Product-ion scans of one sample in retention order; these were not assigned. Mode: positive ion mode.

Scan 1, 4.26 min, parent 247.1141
major (> 25 %): 215.0880 247.1166
moderate (5–25 %): 196.9841 148.0594 156.9539 210.9991 182.9259 82.9463 132.9561 171.9279

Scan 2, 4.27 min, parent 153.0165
major (> 25 %): 84.9591 104.9566 88.9519 122.9689 120.9524 102.9960 75.0031
moderate (5–25 %): 105.0092 88.9058 90.9908

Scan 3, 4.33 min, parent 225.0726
major (> 25 %): 84.9596 194.8624 58.0641 192.9358 206.8903 206.9069
moderate (5–25 %): 189.0386 178.8992 176.9745 225.0733

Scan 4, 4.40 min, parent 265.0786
major (> 25 %): 80.9471 84.9601 246.9307 228.9131 244.9020 74.9305 214.8995 174.1445 158.9990 225.8445

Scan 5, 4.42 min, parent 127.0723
major (> 25 %): 79.0117 76.9974 92.9924 109.0259 95.0085 75.0016
moderate (5–25 %): 62.9821 76.9257 81.0327 89.0161

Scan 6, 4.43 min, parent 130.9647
major (> 25 %): 84.9594 130.9638
moderate (5–25 %): 102.9946 98.9841
minor (≤ 5 %): 114.9539 112.9852

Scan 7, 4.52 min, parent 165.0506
major (> 25 %): 88.9681 56.9417 100.9330 86.9533 103.0137 146.9609 102.9696
moderate (5–25 %): 116.9916 88.9960 146.9336

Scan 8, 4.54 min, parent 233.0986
major (> 25 %): 233.0983
moderate (5–25 %): 182.9343 187.0456 172.1142 160.8846 200.9850
minor (≤ 5 %): 200.8740 200.9521 214.9944 215.0240

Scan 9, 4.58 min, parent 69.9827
major (> 25 %): 69.9827 70.0669

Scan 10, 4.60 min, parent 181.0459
major (> 25 %): 84.9598 116.9761
moderate (5–25 %): 150.9649 93.0114 121.0061 72.9866 125.1044 134.9416 116.9325 82.9459

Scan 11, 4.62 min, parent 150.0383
major (> 25 %): 116.9849 132.0279 117.9726 117.9885 104.9639 100.9291 84.9587 119.9861
moderate (5–25 %): 102.9465 60.0516

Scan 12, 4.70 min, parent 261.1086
major (> 25 %): 261.1093
moderate (5–25 %): 243.1020 217.1041 142.0231 198.8786 210.9298 206.8921 242.9093 112.9898 96.9973

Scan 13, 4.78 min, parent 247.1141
major (> 25 %): 215.0882 247.1134
moderate (5–25 %): 136.9313 210.9996 72.0784 120.9928 228.9960 196.9843
minor (≤ 5 %): 210.9647 173.0685

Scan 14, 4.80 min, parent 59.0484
major (> 25 %): 59.0484
moderate (5–25 %): 59.0297 59.0075
minor (≤ 5 %): 58.9523 58.9930 58.9686 59.0884 58.0644 58.9406

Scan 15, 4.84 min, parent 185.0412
major (> 25 %): 136.9833 166.9947 152.9803 122.9679 156.8880 150.9217 120.9514
moderate (5–25 %): 120.9661 134.8954 107.0142

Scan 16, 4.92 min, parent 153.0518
major (> 25 %): 122.9674 104.9581 84.9586 121.0060 102.9962 107.0272 120.9533 111.9446 75.0006
moderate (5–25 %): 103.0052

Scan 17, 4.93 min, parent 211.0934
major (> 25 %): 192.9380 84.9581 211.0949 160.9721 192.9900 174.8787 153.9141 128.9859 196.9594 142.9460

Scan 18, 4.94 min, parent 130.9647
major (> 25 %): 84.9594 130.9643
minor (≤ 5 %): 102.9954 86.9716 58.9520

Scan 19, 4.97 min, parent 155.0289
major (> 25 %): 123.0031 155.0302
moderate (5–25 %): 136.9310 122.9289 137.0169 137.0307
minor (≤ 5 %): 145.9530 141.0156 90.9798 124.9641

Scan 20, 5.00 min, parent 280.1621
major (> 25 %): 280.1616
moderate (5–25 %): 212.9445 216.9393 230.9551 198.9303 186.9971 169.9361 202.8999 244.9069
minor (≤ 5 %): 244.9711

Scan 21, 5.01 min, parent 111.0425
major (> 25 %): 74.9303 75.0010 84.9570 92.9988 92.9674 93.0099 83.0472 62.9801
moderate (5–25 %): 78.9831 78.9525

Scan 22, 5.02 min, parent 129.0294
major (> 25 %): 129.0295 100.9313
moderate (5–25 %): 97.0044 111.0429 109.0235 84.9589 110.9992 113.0064 106.0199
minor (≤ 5 %): 101.0604

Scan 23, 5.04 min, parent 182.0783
major (> 25 %): 182.0784
moderate (5–25 %): 149.9938 164.0525 150.0360 165.1130
minor (≤ 5 %): 149.9288 149.0105 153.9159 136.0749 161.1072

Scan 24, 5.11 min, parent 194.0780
major (> 25 %): 194.0773
moderate (5–25 %): 176.0364 163.9398 177.9585 175.9221 177.0317
minor (≤ 5 %): 176.0995 133.0869 60.0808 175.9877

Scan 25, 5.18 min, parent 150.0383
major (> 25 %): 150.0384 117.9883 132.0259 84.9575 117.9689 119.9862
moderate (5–25 %): 116.9834 102.9470 133.9748 121.0061

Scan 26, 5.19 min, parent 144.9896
major (> 25 %): 84.9600 116.9499 109.9504 119.9367
moderate (5–25 %): 88.9514 101.0085 107.0255 112.9742 101.9850 125.9373

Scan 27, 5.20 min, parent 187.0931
major (> 25 %): 187.0938 74.0593 136.9303 122.9477 138.9784 84.9574 114.0892
moderate (5–25 %): 155.0623 97.0739 96.0771

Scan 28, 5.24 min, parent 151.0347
major (> 25 %): 103.0131 88.9979 133.0249
moderate (5–25 %): 122.9405 101.0038 88.9567 119.0065 68.0234 77.0034 118.9808

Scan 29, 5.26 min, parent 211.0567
major (> 25 %): 211.0568
moderate (5–25 %): 179.0635
minor (≤ 5 %): 178.9366 150.9302 179.0119 141.0514 179.0294 164.9811 193.0211 194.1026

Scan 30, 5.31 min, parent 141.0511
major (> 25 %): 76.9275 108.9750 67.0546 79.0115 58.9679
moderate (5–25 %): 106.9584 89.0166 64.9977 58.9548 110.9554

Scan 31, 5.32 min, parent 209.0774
major (> 25 %): 176.9623 209.0793 77.9642 130.9806 110.9745 164.1258 172.9265
moderate (5–25 %): 171.0311 177.0148 115.0151

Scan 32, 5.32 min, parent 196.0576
major (> 25 %): 196.0574
moderate (5–25 %): 178.0681 178.0509 147.9084 163.9962 163.9781 180.0214 136.9270
minor (≤ 5 %): 179.0673 131.9466

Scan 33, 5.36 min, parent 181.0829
major (> 25 %): 84.9588 116.9770 134.9401 123.0404
moderate (5–25 %): 116.9315 93.0110 75.0012 102.9992 137.0245 135.0205

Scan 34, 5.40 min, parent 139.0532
major (> 25 %): 74.9299 75.0007 120.9521
moderate (5–25 %): 89.0164 107.0291 88.9516 84.9596 120.9246 121.0396 134.9402

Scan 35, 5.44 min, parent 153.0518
major (> 25 %): 122.9690 121.0076 102.9458 60.0764 72.9839 107.0260 88.9524 75.0008
moderate (5–25 %): 60.9842 102.9936

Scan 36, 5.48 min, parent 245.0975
major (> 25 %): 245.0972
moderate (5–25 %): 226.8987 181.0480 155.0380 150.8705 152.9470 164.8927 213.0698 123.0099 198.9408

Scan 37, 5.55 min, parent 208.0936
major (> 25 %): 208.0950
moderate (5–25 %): 191.9144
minor (≤ 5 %): 135.9826 190.1138 189.9986 188.0347 176.0336 192.8787

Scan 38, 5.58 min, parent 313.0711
major (> 25 %): 277.0948 233.0690
moderate (5–25 %): 189.0426 145.0156
minor (≤ 5 %): 267.0068 244.9233 169.0155 215.0206 259.0820 216.9369

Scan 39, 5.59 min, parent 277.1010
major (> 25 %): 233.0681 145.0168 189.0410 259.1133 100.9893 277.0993
moderate (5–25 %): 201.0711 153.0336 207.9642 240.8859

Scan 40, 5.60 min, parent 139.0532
major (> 25 %): 117.0372 100.9904 74.9304 75.0009 120.9523 56.9636 84.9592 89.0181 77.0164
moderate (5–25 %): 64.0064

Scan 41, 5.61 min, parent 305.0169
major (> 25 %): 197.0109 287.1257 150.9689 169.0166
moderate (5–25 %): 215.0243 198.9913 261.1332 155.0024 98.9762 250.9035

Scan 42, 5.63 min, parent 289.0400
major (> 25 %): 127.0248 137.0448 199.0426 83.0340 224.9018 257.0941 155.0531 98.9879 171.0131 196.9933

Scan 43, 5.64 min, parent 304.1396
major (> 25 %): 304.1397 259.0104
moderate (5–25 %): 215.0222 197.0092 271.9113 129.0525
minor (≤ 5 %): 271.9633 84.0794 269.9615 268.9499

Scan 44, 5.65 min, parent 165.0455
major (> 25 %): 88.9686 100.9315 103.0138 86.9543
moderate (5–25 %): 56.9410 132.9021 117.0304 133.0249 84.9582 116.9914

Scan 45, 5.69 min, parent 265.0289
major (> 25 %): 214.9131 141.9723 122.0718 247.1506 158.9670 173.0164 228.9673 137.9729 84.9592 201.0068

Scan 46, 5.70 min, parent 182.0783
major (> 25 %): 102.0175 132.0263 55.9334 118.9174 91.0513 182.0747 136.9263 69.0325 121.0069 84.9600

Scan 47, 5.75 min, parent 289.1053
major (> 25 %): 289.1065
moderate (5–25 %): 257.1012 238.8942 252.9337 220.9682 270.8139 171.0359 225.0780 270.9041 197.0247

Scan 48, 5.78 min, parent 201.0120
major (> 25 %): 136.9304
moderate (5–25 %): 201.0112 74.9288 129.0374 84.9589 127.0078 168.9068 182.9716 93.0182 134.9423

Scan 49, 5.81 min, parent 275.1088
major (> 25 %): 243.0820 275.1081
moderate (5–25 %): 210.9722 189.0406 210.8620 207.9594 136.9303 257.1909 100.9925 242.9132

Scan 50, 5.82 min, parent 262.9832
major (> 25 %): 212.9440 198.9384 201.0675 227.1102 198.9814 226.9318 80.0478 189.0355 160.8918 156.8886

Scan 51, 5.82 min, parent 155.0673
major (> 25 %): 95.0083 90.9024
moderate (5–25 %): 123.0026 122.9288 93.0708 76.9977 105.0029 92.9923 90.9803 124.9650

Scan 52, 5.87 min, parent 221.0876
major (> 25 %): 84.9595 221.0870 129.0181 166.9885 152.9054 157.0489 98.9838 156.8895
moderate (5–25 %): 171.0086 128.9850

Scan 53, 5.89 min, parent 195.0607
major (> 25 %): 84.9585
moderate (5–25 %): 147.0180 195.0622 177.0326 119.0007 176.9272 128.9583 163.0187 142.9494 148.9986

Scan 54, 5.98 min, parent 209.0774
major (> 25 %): 209.0767 128.9673 176.9613 190.9324 84.9594
moderate (5–25 %): 172.9293 163.0761 130.9795 134.8816 60.9861

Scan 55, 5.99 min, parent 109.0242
major (> 25 %): 109.0236 79.0131
moderate (5–25 %): 76.9274 90.9792 107.0049 59.0082 79.0515 92.9824 95.0068
minor (≤ 5 %): 59.0242

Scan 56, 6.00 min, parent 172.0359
major (> 25 %): 172.0367
moderate (5–25 %): 139.0163 154.9616 107.9781 154.9412
minor (≤ 5 %): 125.9892 140.0049 143.0034 115.9409 50.9304

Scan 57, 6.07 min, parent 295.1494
major (> 25 %): 162.0390 244.9702
moderate (5–25 %): 212.9426 244.9392 84.9586 230.9327 186.8996 230.9576 230.9950 258.9447

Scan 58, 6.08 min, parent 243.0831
major (> 25 %): 243.0815
moderate (5–25 %): 192.9522 192.9312 192.9731 178.9464 211.0003 183.0980 58.0670 165.0128 178.9741

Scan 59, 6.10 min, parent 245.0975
major (> 25 %): 245.0974 212.9207
moderate (5–25 %): 219.9292 180.9420 226.9686 226.9181 230.9977 212.8559 189.0741 212.8272

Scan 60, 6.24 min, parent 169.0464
major (> 25 %): 119.0088 136.9289 133.0257 88.9986 160.0533 90.9977
moderate (5–25 %): 95.0061 104.9946 103.0143 90.9472

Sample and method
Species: Mus musculus
MS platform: 6545 Q-TOF LC/MS
Study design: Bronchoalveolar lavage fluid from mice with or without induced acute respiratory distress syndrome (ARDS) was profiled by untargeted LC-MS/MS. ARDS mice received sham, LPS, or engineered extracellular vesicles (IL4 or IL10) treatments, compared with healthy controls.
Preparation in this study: BALF extracted with chloroform-methanol-water (1:3:1); Agilent 6545 Q-TOF, Poroshell 120 SB-C18 reversed-phase column, positive ESI mode, MS1 threshold 1E4, MS2 1E3.
Treatment: ARDS, LPS
Health: ARDS
Material: bronchoalveolar lavage fluid
Latitude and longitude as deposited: 40.00 N, 83.02 W
Extract: chloroform-methanol-water (1:3:1)
Data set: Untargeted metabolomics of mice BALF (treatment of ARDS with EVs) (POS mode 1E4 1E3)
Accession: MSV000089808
